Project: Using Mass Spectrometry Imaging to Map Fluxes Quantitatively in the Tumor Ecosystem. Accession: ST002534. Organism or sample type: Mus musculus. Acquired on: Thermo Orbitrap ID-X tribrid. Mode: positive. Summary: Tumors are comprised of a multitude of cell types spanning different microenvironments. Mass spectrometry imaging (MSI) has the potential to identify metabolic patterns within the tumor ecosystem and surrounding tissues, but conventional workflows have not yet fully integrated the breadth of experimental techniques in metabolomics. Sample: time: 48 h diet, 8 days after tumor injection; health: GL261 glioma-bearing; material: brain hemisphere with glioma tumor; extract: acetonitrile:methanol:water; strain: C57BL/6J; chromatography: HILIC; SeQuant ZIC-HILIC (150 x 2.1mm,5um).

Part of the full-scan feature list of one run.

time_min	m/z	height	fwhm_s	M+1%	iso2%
0.58	92.036	1.9e5	8	-	-
0.61	212.095	3.9e5	8	6	4
0.61	91.029	2.3e5	21	3	-
0.61	81.045	1.9e5	9	3	-
0.65	79.042	1.3e5	7	-	-
0.73	836.544	6.8e6	8	61	18
0.73	173.478	6.1e6	7	-	-
0.73	792.554	2.9e6	8	46	18
0.73	485.431	2.6e6	8	-	-
0.73	680.480	1.3e6	7	38	-
0.73	470.254	1.3e6	13	26	-
0.73	777.563	1.3e6	8	38	-
0.73	92.037	1.0e6	14	-	-
0.73	752.559	9.8e5	8	27	-
0.73	774.543	8.4e5	8	70	-
0.73	185.114	7.9e5	7	-	-
0.73	514.279	6.7e5	7	-	-
0.73	121.101	6.7e5	5	-	-
0.73	838.613	6.4e5	10	-	-
0.73	790.559	5.9e5	7	-	-
0.73	71.084	4.9e5	7	-	-
0.76	427.378	2.2e8	8	29	4
0.76	444.405	1.1e8	8	28	4
0.76	870.776	1.1e7	7	58	20
0.76	315.253	7.6e6	8	16	-
0.76	810.601	5.9e6	12	47	18
0.76	788.616	4.9e6	13	50	17
0.76	806.570	4.3e6	13	66	-
0.76	203.128	4.3e6	8	19	-
0.76	834.601	2.8e6	13	62	34
0.76	173.477	2.5e6	12	-	-
0.76	185.117	2.2e6	7	-	-
0.76	809.581	2.1e6	12	33	-
0.76	748.528	1.9e6	7	55	-
0.76	772.625	1.7e6	12	-	-
0.76	455.410	1.5e6	7	16	-
0.76	768.554	1.4e6	7	53	-
0.76	832.585	1.3e6	12	-	-
0.76	776.559	1.3e6	8	-	-
0.76	764.523	1.1e6	8	75	21
